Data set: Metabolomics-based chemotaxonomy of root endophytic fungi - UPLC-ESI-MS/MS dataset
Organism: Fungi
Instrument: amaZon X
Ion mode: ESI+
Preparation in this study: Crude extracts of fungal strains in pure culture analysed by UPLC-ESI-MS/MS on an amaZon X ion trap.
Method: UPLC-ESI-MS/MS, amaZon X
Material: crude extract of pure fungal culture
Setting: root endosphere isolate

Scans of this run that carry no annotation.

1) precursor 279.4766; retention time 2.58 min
> 261.091 25,
> 245.199 15,
> 243.145 9,
> 216.998 8,
> 209.103 7,
> 208.044 26,
> 206.026 9,
> 181.972 14,
> 180.961 6,
> 179.995 100,
> 177.106 6,
> 163.066 10,
> 153.017 18,
> 148.967 10,
> 147.963 7,
> 123.019 7,
> 119.986 7,
> 109.139 6

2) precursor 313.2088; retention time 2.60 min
> 301.804 36,
> 297.060 41,
> 295.161 67,
> 293.086 35,
> 283.960 37,
> 266.227 40,
> 256.927 74,
> 256.049 100,
> 254.008 37,
> 211.979 29,
> 209.176 30,
> 204.997 37,
> 190.947 57,
> 176.840 47,
> 156.034 50,
> 124.960 37,
> 122.053 34,
> 109.017 38

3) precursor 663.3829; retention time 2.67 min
> 626.893 3,
> 608.526 3,
> 608.348 19,
> 607.563 3,
> 607.281 100,
> 606.006 4,
> 604.957 4,
> 600.141 3,
> 599.731 4,
> 552.320 24,
> 551.764 4,
> 551.239 88,
> 537.992 3,
> 499.147 3,
> 496.173 18,
> 495.180 37

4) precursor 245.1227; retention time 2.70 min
> 228.960 26,
> 227.029 43,
> 224.934 68,
> 217.007 73,
> 215.990 31,
> 215.011 72,
> 201.164 52,
> 200.010 37,
> 199.137 100,
> 189.111 47,
> 185.116 40,
> 182.938 30,
> 160.898 27,
> 159.146 78,
> 150.959 19,
> 146.959 16,
> 121.095 24,
> 120.108 64

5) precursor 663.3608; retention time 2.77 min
> 655.588 3,
> 647.272 4,
> 618.349 3,
> 617.811 4,
> 608.291 23,
> 607.268 100,
> 552.210 25,
> 551.624 7,
> 551.232 73,
> 496.205 13,
> 495.209 23,
> 300.991 3

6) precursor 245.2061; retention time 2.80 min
> 230.178 11,
> 227.991 25,
> 226.986 20,
> 221.210 35,
> 217.175 96,
> 215.106 11,
> 198.926 21,
> 186.198 11,
> 175.147 16,
> 170.897 14,
> 161.147 19,
> 159.010 13,
> 156.955 12,
> 136.053 12,
> 132.990 19,
> 131.131 21,
> 120.027 100,
> 116.081 10

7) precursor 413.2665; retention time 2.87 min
> 403.782 10,
> 395.161 35,
> 394.219 19,
> 387.898 11,
> 368.083 12,
> 365.959 13,
> 363.928 11,
> 343.240 14,
> 337.272 11,
> 322.897 11,
> 314.897 13,
> 301.990 11,
> 301.083 100,
> 275.928 12,
> 227.147 12,
> 219.084 11,
> 175.135 13,
> 158.959 15

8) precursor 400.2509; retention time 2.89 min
> 398.288 62,
> 384.035 40,
> 383.179 75,
> 382.109 16,
> 381.898 21,
> 381.290 16,
> 381.099 19,
> 368.041 18,
> 367.104 17,
> 365.254 18,
> 353.147 17,
> 338.991 16,
> 256.229 24,
> 219.135 16,
> 164.036 39,
> 147.024 100,
> 134.928 17,
> 117.137 17

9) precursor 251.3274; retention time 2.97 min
> 235.991 6,
> 233.103 20,
> 232.100 17,
> 219.167 14,
> 219.051 100,
> 207.099 9,
> 205.237 18,
> 201.076 36,
> 195.058 8,
> 191.040 37,
> 189.170 8,
> 178.146 11,
> 177.006 7,
> 173.166 37,
> 159.101 15,
> 147.069 54,
> 146.022 7,
> 120.115 7

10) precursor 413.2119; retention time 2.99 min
> 396.262 16,
> 392.022 16,
> 377.253 33,
> 368.045 18,
> 341.165 19,
> 311.111 15,
> 309.060 24,
> 302.055 20,
> 301.029 100,
> 257.989 18,
> 244.928 16,
> 231.096 29,
> 229.116 14,
> 190.053 13,
> 175.143 17,
> 170.974 19,
> 150.139 21,
> 149.143 12

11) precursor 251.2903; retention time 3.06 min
> 233.074 36,
> 231.074 18,
> 219.189 37,
> 218.996 90,
> 205.053 20,
> 200.999 35,
> 197.116 25,
> 191.865 18,
> 191.057 100,
> 189.036 18,
> 176.834 19,
> 173.057 81,
> 161.113 43,
> 159.007 28,
> 149.045 18,
> 147.039 51,
> 133.084 37,
> 121.054 22

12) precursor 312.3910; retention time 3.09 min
> 295.026 4,
> 293.195 8,
> 283.098 4,
> 269.022 5,
> 257.272 5,
> 257.073 4,
> 256.017 5,
> 219.093 4,
> 199.951 7,
> 188.992 12,
> 187.989 83,
> 177.978 11,
> 177.005 100,
> 175.968 5,
> 146.131 7,
> 145.039 78,
> 135.120 4,
> 117.044 12

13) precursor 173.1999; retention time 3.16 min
> 159.865 84,
> 153.866 100,
> 135.022 79,
> 130.917 9

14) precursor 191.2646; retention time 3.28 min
> 172.949 100,
> 172.022 39,
> 163.083 6,
> 161.927 32,
> 149.084 35,
> 146.834 49,
> 134.022 19

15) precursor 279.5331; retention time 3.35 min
> 261.985 15,
> 261.015 8,
> 245.992 7,
> 231.027 6,
> 208.088 22,
> 191.020 5,
> 182.200 7,
> 181.909 8,
> 181.053 9,
> 180.067 100,
> 169.036 8,
> 164.958 8,
> 154.006 7,
> 149.075 11,
> 135.041 6,
> 131.080 6,
> 121.101 18,
> 120.039 8

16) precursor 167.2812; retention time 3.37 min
> 149.115 100,
> 119.111 41

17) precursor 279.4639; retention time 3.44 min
> 261.198 13,
> 259.966 14,
> 245.185 21,
> 237.147 11,
> 209.192 10,
> 208.085 14,
> 204.973 7,
> 201.105 8,
> 193.992 7,
> 190.988 7,
> 179.995 100,
> 167.098 8,
> 159.117 10,
> 153.065 18,
> 145.046 9,
> 133.053 7,
> 122.995 12,
> 109.140 10

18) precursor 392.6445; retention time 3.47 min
> 376.211 10,
> 375.183 14,
> 371.418 7,
> 347.115 6,
> 335.305 7,
> 282.129 6,
> 279.989 11,
> 279.020 40,
> 277.204 11,
> 269.134 14,
> 268.156 44,
> 267.103 14,
> 260.037 15,
> 173.146 6,
> 166.990 21,
> 149.959 15,
> 148.989 100,
> 113.145 12

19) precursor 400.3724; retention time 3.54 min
> 383.146 50,
> 382.161 15,
> 380.987 15,
> 371.081 13,
> 368.084 18,
> 366.016 13,
> 357.015 10,
> 329.053 11,
> 300.078 16,
> 274.996 13,
> 243.982 12,
> 211.051 11,
> 179.928 10,
> 164.033 14,
> 148.051 16,
> 147.048 100,
> 145.022 12,
> 117.085 13

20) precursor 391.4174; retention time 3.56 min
> 388.832 6,
> 375.080 5,
> 374.194 10,
> 373.037 7,
> 371.932 4,
> 360.974 4,
> 335.133 11,
> 279.063 19,
> 278.821 12,
> 269.159 5,
> 268.145 15,
> 267.011 4,
> 195.126 7,
> 168.026 7,
> 167.026 16,
> 150.021 8,
> 149.015 100,
> 112.981 4

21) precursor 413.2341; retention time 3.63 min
> 396.803 9,
> 395.133 14,
> 394.102 10,
> 377.429 9,
> 371.075 8,
> 363.991 16,
> 328.931 8,
> 324.065 15,
> 321.991 8,
> 312.993 7,
> 301.051 100,
> 297.125 13,
> 287.184 15,
> 284.223 7,
> 252.962 7,
> 218.036 7,
> 217.097 7,
> 170.971 8

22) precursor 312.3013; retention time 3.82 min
> 189.017 6,
> 188.017 74,
> 178.004 9,
> 177.015 100,
> 176.074 4,
> 175.015 5,
> 146.077 7,
> 145.073 77,
> 117.073 7

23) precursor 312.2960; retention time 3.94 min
> 294.300 3,
> 294.057 5,
> 293.120 8,
> 284.130 7,
> 269.116 3,
> 256.053 5,
> 231.023 4,
> 205.969 4,
> 189.066 11,
> 188.023 65,
> 178.052 17,
> 176.990 100,
> 174.929 9,
> 145.961 4,
> 145.037 58,
> 117.037 10,
> 107.137 3

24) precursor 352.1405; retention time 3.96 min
> 335.074 44,
> 334.150 67,
> 333.877 32,
> 333.052 100,
> 332.089 66,
> 329.929 16,
> 321.025 27,
> 317.056 21,
> 307.075 20,
> 306.149 26,
> 304.863 23,
> 292.134 58,
> 285.044 49,
> 262.178 39,
> 224.260 15,
> 214.983 19,
> 189.084 17,
> 164.993 32

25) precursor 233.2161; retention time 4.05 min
> 216.180 10,
> 215.803 21,
> 214.916 100,
> 214.069 73,
> 203.928 66,
> 200.053 31,
> 199.135 41,
> 194.875 35,
> 190.928 44,
> 187.115 9,
> 173.061 61,
> 171.115 16,
> 163.131 58,
> 149.006 91,
> 147.142 47,
> 140.942 26,
> 119.928 48,
> 118.009 33

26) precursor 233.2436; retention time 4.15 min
> 215.040 42,
> 214.183 27,
> 213.991 27,
> 202.147 35,
> 195.084 43,
> 191.024 100,
> 187.143 25,
> 186.115 23,
> 173.053 47,
> 164.928 30,
> 162.897 86,
> 159.138 33,
> 156.991 48,
> 148.928 64,
> 141.056 89,
> 140.846 35,
> 129.030 21,
> 120.897 29

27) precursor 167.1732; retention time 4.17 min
> 148.959 10,
> 147.047 100,
> 137.084 19,
> 123.079 6,
> 118.999 14,
> 118.855 46

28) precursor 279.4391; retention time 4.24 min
> 263.155 10,
> 261.114 24,
> 260.146 10,
> 248.951 10,
> 219.960 8,
> 219.182 7,
> 217.105 8,
> 208.089 28,
> 205.806 11,
> 191.086 7,
> 181.978 13,
> 180.053 100,
> 167.009 17,
> 154.009 8,
> 150.979 8,
> 149.059 13,
> 148.020 9,
> 123.113 10

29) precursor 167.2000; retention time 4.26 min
> 148.896 28,
> 146.991 100,
> 135.979 6,
> 118.991 54,
> 106.985 22

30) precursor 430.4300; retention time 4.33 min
> 413.293 22,
> 412.265 59,
> 399.279 36,
> 398.198 100,
> 394.207 17,
> 368.244 19,
> 267.156 55,
> 251.080 24,
> 235.110 26,
> 234.055 90,
> 207.042 30,
> 193.096 15,
> 167.183 22,
> 166.153 28,
> 165.077 20,
> 147.096 19,
> 143.086 22,
> 128.021 21

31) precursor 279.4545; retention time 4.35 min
> 261.136 11,
> 251.925 12,
> 230.191 9,
> 208.070 27,
> 204.990 10,
> 201.044 12,
> 191.004 8,
> 180.040 100,
> 179.053 12,
> 176.994 8,
> 173.079 9,
> 166.995 17,
> 152.955 16,
> 149.037 35,
> 147.951 11,
> 131.113 10,
> 118.986 9,
> 109.047 9

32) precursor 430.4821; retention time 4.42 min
> 428.741 38,
> 414.138 75,
> 413.100 86,
> 412.064 100,
> 411.142 61,
> 409.958 35,
> 407.973 64,
> 401.173 51,
> 398.255 67,
> 397.173 38,
> 395.032 53,
> 387.957 35,
> 386.165 33,
> 356.147 35,
> 301.128 39,
> 261.005 43,
> 234.186 33,
> 205.022 36

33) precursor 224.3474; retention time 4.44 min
> 207.948 4,
> 207.029 32,
> 206.058 7,
> 205.082 10,
> 191.960 4,
> 182.093 47,
> 177.069 5,
> 166.049 4,
> 165.086 100,
> 134.866 3

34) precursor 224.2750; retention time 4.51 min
> 207.981 8,
> 207.047 76,
> 205.990 12,
> 205.089 59,
> 187.053 15,
> 182.896 11,
> 182.108 47,
> 178.115 47,
> 166.147 13,
> 165.026 100,
> 163.076 16,
> 160.115 3,
> 150.866 12,
> 150.036 41,
> 146.958 4,
> 145.990 13,
> 131.020 4,
> 109.017 11

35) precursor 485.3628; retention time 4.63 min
> 468.131 50,
> 467.777 20,
> 467.087 100,
> 466.065 25,
> 465.759 27,
> 460.977 31,
> 424.866 28,
> 420.966 46,
> 413.119 20,
> 397.013 24,
> 390.020 17,
> 372.847 21,
> 354.897 19,
> 335.114 21,
> 333.961 32,
> 330.210 22,
> 318.053 21,
> 188.061 23

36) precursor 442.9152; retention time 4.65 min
> 427.171 18,
> 426.109 19,
> 425.113 35,
> 422.963 17,
> 420.688 12,
> 419.744 13,
> 413.111 25,
> 411.972 15,
> 411.065 100,
> 409.076 13,
> 401.708 14,
> 400.182 12,
> 396.099 23,
> 379.869 19,
> 347.178 18,
> 343.091 13,
> 315.198 15,
> 213.081 14

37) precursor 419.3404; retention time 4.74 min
> 402.077 26,
> 401.068 100,
> 400.244 7,
> 387.132 10,
> 369.080 5,
> 355.092 5,
> 305.066 4,
> 250.060 7,
> 249.043 53

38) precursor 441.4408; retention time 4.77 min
> 437.823 26,
> 426.107 18,
> 425.024 41,
> 424.244 21,
> 423.923 23,
> 423.045 41,
> 422.091 35,
> 412.085 43,
> 411.041 100,
> 410.120 38,
> 398.692 19,
> 396.006 43,
> 395.050 40,
> 394.026 26,
> 388.777 18,
> 315.130 20,
> 240.102 16,
> 177.063 20

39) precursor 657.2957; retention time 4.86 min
> 640.065 32,
> 639.101 100,
> 622.107 11,
> 621.106 15,
> 505.111 4,
> 504.071 7,
> 487.124 8,
> 486.063 14

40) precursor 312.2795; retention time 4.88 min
> 297.038 8,
> 295.055 11,
> 280.064 6,
> 268.000 11,
> 218.031 27,
> 192.035 11,
> 188.031 30,
> 178.037 8,
> 177.033 75,
> 176.048 11,
> 175.066 8,
> 162.030 16,
> 146.081 9,
> 145.069 100,
> 143.069 17,
> 137.109 10,
> 117.122 12,
> 115.073 7

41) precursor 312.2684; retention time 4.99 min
> 295.018 20,
> 294.098 23,
> 293.138 59,
> 292.009 27,
> 284.054 13,
> 278.929 16,
> 266.974 14,
> 265.084 16,
> 255.908 30,
> 247.022 16,
> 218.063 17,
> 205.982 15,
> 177.065 64,
> 176.071 13,
> 175.135 13,
> 145.020 100,
> 117.099 28,
> 109.077 16

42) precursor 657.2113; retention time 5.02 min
> 640.295 12,
> 640.101 31,
> 639.107 100,
> 638.179 20,
> 637.999 18,
> 622.064 27,
> 621.088 56,
> 620.103 8,
> 592.993 8,
> 504.003 9,
> 502.983 11,
> 487.076 12,
> 486.033 20,
> 461.124 8,
> 413.232 15,
> 336.081 8,
> 312.071 15,
> 310.050 15

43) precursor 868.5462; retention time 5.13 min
> 866.442 6,
> 852.417 16,
> 851.375 48,
> 850.857 4,
> 850.453 100,
> 723.371 5,
> 722.386 16

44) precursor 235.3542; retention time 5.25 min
> 216.169 3,
> 203.074 100,
> 193.200 3,
> 175.098 48,
> 161.066 71,
> 160.081 5,
> 159.125 7,
> 134.088 4,
> 133.075 33

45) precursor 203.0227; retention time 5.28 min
> 201.059 11,
> 200.900 33,
> 184.121 20,
> 183.839 23,
> 178.866 25,
> 175.013 8,
> 174.905 22,
> 160.864 8,
> 159.896 14,
> 146.115 19,
> 145.019 100,
> 144.052 23,
> 133.115 29,
> 129.069 47,
> 119.085 17,
> 111.084 26,
> 104.990 9,
> 100.026 36

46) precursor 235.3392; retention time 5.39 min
> 217.092 28,
> 204.990 9,
> 203.063 100,
> 200.928 7,
> 191.218 5,
> 189.148 11,
> 187.068 7,
> 186.126 12,
> 185.146 7,
> 175.200 15,
> 175.042 30,
> 161.067 63,
> 159.048 19,
> 156.987 5,
> 149.174 8,
> 135.035 8,
> 134.010 10,
> 133.027 37

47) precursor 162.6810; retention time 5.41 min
> 120.081 13,
> 119.051 100,
> 105.085 13

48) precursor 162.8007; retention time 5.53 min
> 119.314 9,
> 119.069 100,
> 104.942 23

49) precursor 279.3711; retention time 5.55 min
> 262.147 18,
> 261.094 15,
> 260.146 15,
> 248.092 24,
> 243.178 26,
> 232.053 18,
> 209.023 18,
> 208.050 100,
> 191.095 17,
> 180.113 44,
> 177.077 53,
> 167.075 26,
> 163.062 19,
> 152.949 25,
> 149.054 46,
> 138.982 15,
> 135.077 38,
> 121.075 23

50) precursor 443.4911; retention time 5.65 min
> 427.273 4,
> 426.221 23,
> 425.224 100,
> 204.985 11

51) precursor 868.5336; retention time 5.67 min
> 866.383 9,
> 852.378 6,
> 851.426 50,
> 850.466 100,
> 724.295 4,
> 723.376 8,
> 722.368 14,
> 414.254 6,
> 396.297 4,
> 378.285 7

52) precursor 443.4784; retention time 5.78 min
> 428.078 8,
> 427.313 16,
> 427.112 37,
> 426.230 49,
> 425.199 100,
> 424.172 10,
> 412.396 11,
> 400.290 8,
> 397.069 8,
> 385.139 7,
> 383.132 16,
> 357.073 13,
> 328.043 7,
> 316.133 10,
> 205.023 24,
> 201.134 24,
> 193.066 8,
> 145.091 7

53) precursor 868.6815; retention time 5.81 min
> 866.405 27,
> 852.419 15,
> 851.389 50,
> 850.448 100,
> 724.379 3,
> 723.387 8,
> 722.400 13,
> 720.381 4,
> 706.386 6,
> 704.295 3,
> 414.364 5,
> 398.197 5,
> 396.275 5,
> 380.289 4

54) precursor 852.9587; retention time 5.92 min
> 708.349 9,
> 707.339 44,
> 706.354 100,
> 560.336 3,
> 399.264 5,
> 398.315 17,
> 380.390 3

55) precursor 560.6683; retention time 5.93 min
> 412.241 4,
> 399.275 18,
> 398.287 100,
> 384.290 4,
> 381.345 10,
> 380.309 52,
> 366.263 10,
> 260.084 4,
> 253.084 3,
> 225.147 5,
> 218.147 3,
> 208.991 3

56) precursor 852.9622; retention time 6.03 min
> 708.343 9,
> 707.372 56,
> 706.790 3,
> 706.380 100,
> 560.307 3,
> 399.280 8,
> 398.332 18,
> 380.319 4

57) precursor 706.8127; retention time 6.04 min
> 704.361 12,
> 562.370 7,
> 561.292 37,
> 560.300 100,
> 399.294 13,
> 398.309 28,
> 381.256 3,
> 380.347 6

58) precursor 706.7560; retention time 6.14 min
> 688.317 4,
> 562.341 10,
> 561.299 36,
> 560.309 100,
> 399.294 8,
> 398.295 28,
> 380.238 6

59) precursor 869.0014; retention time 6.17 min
> 866.402 9,
> 864.478 8,
> 851.321 4,
> 850.396 5,
> 848.343 3,
> 724.264 6,
> 723.358 27,
> 722.372 61,
> 708.298 11,
> 707.373 44,
> 706.375 100,
> 704.284 6,
> 560.309 4,
> 399.307 6,
> 398.349 30,
> 380.279 5

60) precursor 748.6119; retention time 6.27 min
> 690.349 4,
> 689.358 19,
> 688.335 48,
> 618.312 4,
> 604.300 3,
> 603.278 10,
> 602.310 27,
> 590.279 6,
> 589.275 38,
> 588.299 100,
> 561.340 18,
> 560.353 52,
> 542.305 5,
> 427.297 11,
> 426.327 16,
> 399.376 5,
> 398.299 29,
> 380.325 5

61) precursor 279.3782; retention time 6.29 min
> 263.209 19,
> 261.083 26,
> 260.144 32,
> 259.116 19,
> 245.162 19,
> 219.004 23,
> 208.069 100,
> 201.054 26,
> 193.116 27,
> 191.036 35,
> 187.022 19,
> 180.046 64,
> 159.119 37,
> 151.035 22,
> 149.035 53,
> 121.069 39,
> 120.045 23,
> 109.086 24

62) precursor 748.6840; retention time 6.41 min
> 732.371 13,
> 731.713 11,
> 731.383 13,
> 730.057 17,
> 728.891 24,
> 712.943 11,
> 710.974 14,
> 689.257 28,
> 688.531 19,
> 688.306 32,
> 683.918 15,
> 603.333 24,
> 602.331 35,
> 589.205 37,
> 588.300 100,
> 561.293 27,
> 560.326 43,
> 398.294 26

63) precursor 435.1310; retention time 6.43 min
> 419.136 15,
> 418.100 20,
> 417.205 34,
> 416.327 13,
> 416.053 28,
> 415.179 25,
> 410.199 15,
> 399.191 9,
> 392.991 8,
> 391.237 11,
> 375.174 8,
> 374.103 13,
> 347.074 7,
> 337.023 11,
> 218.028 8,
> 201.147 7,
> 174.171 7,
> 123.083 100

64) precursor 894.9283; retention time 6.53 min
> 835.466 4,
> 834.420 10,
> 750.393 13,
> 749.365 48,
> 748.390 100,
> 672.449 3,
> 586.400 5,
> 398.291 3,
> 380.379 3

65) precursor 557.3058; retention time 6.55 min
> 543.915 8,
> 542.920 33,
> 541.947 100,
> 540.956 4,
> 539.953 15,
> 538.963 45,
> 530.007 4,
> 529.005 12,
> 528.001 4,
> 526.921 22,
> 525.959 86,
> 524.994 93,
> 497.969 4,
> 496.991 6

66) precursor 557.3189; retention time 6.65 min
> 543.940 6,
> 542.958 32,
> 541.924 100,
> 540.975 5,
> 539.988 15,
> 538.979 46,
> 529.952 4,
> 529.031 19,
> 527.957 4,
> 526.955 26,
> 525.971 75,
> 524.950 96,
> 512.978 6,
> 496.968 8

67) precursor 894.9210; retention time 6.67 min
> 878.491 6,
> 874.902 13,
> 857.827 9,
> 857.000 8,
> 847.827 9,
> 846.831 9,
> 834.469 9,
> 831.100 6,
> 830.716 6,
> 830.080 7,
> 802.863 7,
> 761.940 8,
> 750.420 15,
> 749.348 44,
> 748.322 100,
> 706.417 22,
> 586.261 8,
> 568.820 7

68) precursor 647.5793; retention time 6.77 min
> 631.242 5,
> 630.258 25,
> 629.235 74,
> 620.274 6,
> 619.302 16,
> 611.216 13,
> 604.229 33,
> 603.265 100,
> 602.294 8,
> 601.245 13,
> 586.300 6,
> 585.292 18,
> 583.257 4,
> 576.296 5,
> 575.329 7,
> 558.304 7,
> 557.284 28,
> 500.328 8

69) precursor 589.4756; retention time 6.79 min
> 571.311 4,
> 476.184 5,
> 394.133 13,
> 393.143 66,
> 381.172 19,
> 323.119 23,
> 322.125 100,
> 294.074 5,
> 268.071 15,
> 209.108 22,
> 181.097 14

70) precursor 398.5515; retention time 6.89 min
> 383.290 50,
> 382.434 20,
> 382.211 55,
> 380.169 29,
> 355.159 21,
> 341.157 18,
> 328.211 34,
> 327.238 100,
> 253.141 94,
> 225.242 19,
> 197.074 19,
> 169.072 36,
> 159.140 28,
> 157.060 39,
> 147.056 31,
> 142.067 24,
> 133.158 39,
> 126.121 61

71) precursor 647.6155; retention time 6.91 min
> 630.255 30,
> 629.227 75,
> 620.369 5,
> 619.317 14,
> 611.219 8,
> 605.223 7,
> 604.227 32,
> 603.238 100,
> 602.279 4,
> 601.301 18,
> 585.250 16,
> 575.309 7,
> 558.303 9,
> 557.281 27,
> 506.292 6,
> 501.282 3,
> 500.345 5,
> 462.256 3

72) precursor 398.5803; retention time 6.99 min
> 383.296 31,
> 382.249 20,
> 381.232 25,
> 380.001 25,
> 336.928 36,
> 331.091 32,
> 329.038 49,
> 327.297 52,
> 253.191 66,
> 227.087 24,
> 213.963 100,
> 211.008 30,
> 201.057 21,
> 197.130 20,
> 157.127 59,
> 147.129 27,
> 131.045 19,
> 126.164 24

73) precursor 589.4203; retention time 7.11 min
> 571.213 4,
> 571.018 4,
> 530.892 6,
> 476.304 6,
> 394.243 9,
> 393.161 80,
> 392.333 3,
> 382.169 5,
> 381.153 24,
> 323.148 24,
> 322.129 100,
> 294.122 12,
> 268.068 7,
> 210.062 5,
> 209.057 22,
> 197.078 4,
> 181.058 11

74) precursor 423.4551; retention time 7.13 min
> 412.994 9,
> 407.148 8,
> 406.209 33,
> 405.255 45,
> 404.186 24,
> 399.897 9,
> 380.965 18,
> 361.209 9,
> 322.188 16,
> 299.741 11,
> 279.050 9,
> 274.991 9,
> 267.032 17,
> 243.050 13,
> 242.179 15,
> 235.115 9,
> 203.000 100,
> 145.059 18
